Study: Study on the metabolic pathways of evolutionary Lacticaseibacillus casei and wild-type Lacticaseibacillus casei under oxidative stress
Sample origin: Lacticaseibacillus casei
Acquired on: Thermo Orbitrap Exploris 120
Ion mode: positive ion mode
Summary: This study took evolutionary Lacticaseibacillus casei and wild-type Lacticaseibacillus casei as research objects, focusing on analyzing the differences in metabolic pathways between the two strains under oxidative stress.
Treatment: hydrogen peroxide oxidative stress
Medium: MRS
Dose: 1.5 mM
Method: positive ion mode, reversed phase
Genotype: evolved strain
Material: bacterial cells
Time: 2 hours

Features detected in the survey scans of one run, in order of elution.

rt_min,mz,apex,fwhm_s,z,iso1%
3.75,812.5224,9.1e6,2,1,42
3.75,445.7499,7.4e6,2,2,52
3.75,448.7750,6.7e6,2,2,45
3.75,789.4451,5.4e6,2,1,35
3.75,525.3249,3.3e6,3,-,-
3.75,593.7852,3.0e6,2,2,94
3.75,87.1659,2.4e6,2,-,-
3.76,457.2884,1.2e7,2,2,43
3.76,851.4839,9.8e6,2,1,28
3.76,437.2370,6.3e6,2,2,31
3.76,395.2261,5.2e6,2,2,51
3.76,496.2765,3.8e6,3,1,29
3.76,601.8436,3.8e6,3,-,-
3.76,873.4668,3.6e6,2,1,42
3.76,617.3032,2.6e6,3,2,71
3.76,616.8028,1.9e6,2,-,-
3.76,530.3128,1.1e7,1,-,-
3.76,194.0810,7.8e6,2,-,-
3.76,516.8114,6.3e6,3,2,48
3.76,600.3328,5.5e6,3,-,-
3.76,623.3556,4.0e6,5,1,31
3.76,896.5439,3.3e6,2,1,47
3.76,615.7985,2.5e6,2,-,-
3.76,166.0861,2.1e6,2,-,-
3.77,100.0756,1.2e7,1,-,-
3.77,608.8469,1.1e7,3,2,52
3.77,504.3377,3.3e6,3,-,-
3.77,265.0968,3.1e6,2,-,-
3.77,608.3175,2.2e6,2,2,79
3.77,640.3152,2.0e6,2,-,-
3.77,148.0756,1.9e6,2,-,-
3.77,750.4479,1.3e7,2,1,44
3.77,649.4010,1.2e7,2,-,-
3.77,325.2036,1.1e7,2,2,42
3.77,811.4893,6.6e6,2,-,-
3.77,733.4216,5.6e6,3,1,45
3.77,694.4582,4.2e6,3,1,52
3.77,333.7169,3.9e6,2,2,36
3.77,671.3811,3.1e6,2,-,-
3.77,833.4710,3.0e6,2,1,46
3.77,637.8115,2.3e6,2,-,-
3.77,243.1125,1.9e6,1,-,-
3.78,513.2869,1.5e7,3,2,68
3.78,538.8246,1.1e7,3,2,48
3.78,530.8125,1.1e7,3,-,-
3.78,479.3017,1.1e7,2,2,56
3.78,630.8600,1.1e7,3,2,85
3.78,467.7629,7.8e6,2,2,44
3.78,375.7275,7.5e6,2,2,36
3.78,417.2389,6.6e6,1,-,-
3.78,428.7773,6.6e6,1,2,38
3.78,70.3745,6.3e6,1,-,-
3.78,622.3497,5.5e6,2,2,60
3.78,856.5486,5.2e6,2,1,36
3.78,425.7526,5.1e6,3,-,-
3.78,473.2753,5.0e6,2,-,-
3.78,459.2495,4.9e6,2,2,35
3.78,895.5103,4.3e6,2,1,39
3.78,638.3151,4.0e6,3,2,51
3.78,600.8342,3.7e6,3,-,-
3.78,616.3013,3.2e6,3,-,-
3.78,609.8533,2.7e6,6,-,-
3.78,653.3387,2.4e6,2,-,-
3.78,940.5689,2.1e6,1,-,-
3.78,547.3371,7.3e6,3,2,42
3.78,639.3160,3.3e6,2,2,85
3.78,661.3288,3.0e6,3,2,68
3.78,645.8699,2.4e6,5,-,-
3.78,360.7081,2.1e6,3,-,-
3.78,284.1392,2.1e6,2,-,-
3.79,659.8246,2.8e6,3,1,63
3.79,560.8376,1.2e7,3,2,56
3.79,70.3745,9.1e6,2,-,-
3.79,70.4303,5.9e6,2,-,-
3.79,72.2664,4.0e6,3,-,-
3.79,439.2527,2.8e6,3,-,-
3.79,855.5153,2.7e6,2,-,-
3.79,689.8962,2.4e6,5,-,-
3.79,70.4860,2.3e6,2,-,-
3.79,652.8735,1.3e7,3,2,73
3.79,355.7300,1.1e7,2,2,30
3.79,459.3040,8.7e6,2,2,60
3.79,794.4740,8.2e6,2,1,53
3.79,72.8203,7.3e6,1,-,-
3.79,956.5633,7.2e6,2,1,52
3.79,501.3150,6.8e6,2,2,55
3.79,644.3568,6.7e6,4,2,51
3.79,693.4276,6.7e6,2,-,-
3.79,364.2432,6.0e6,2,2,36
3.79,489.7761,5.9e6,2,2,45
3.79,450.7905,5.6e6,1,2,38
3.79,447.7655,5.4e6,2,-,-
3.79,667.3816,4.4e6,4,2,53
3.79,71.3205,4.3e6,3,-,-
3.79,660.3275,4.1e6,2,2,44
3.79,492.8019,3.8e6,1,2,61
3.79,430.2431,3.7e6,2,-,-
3.79,548.3638,3.5e6,2,-,-
3.79,777.4476,3.5e6,2,-,-
3.79,311.1388,3.2e6,3,-,-
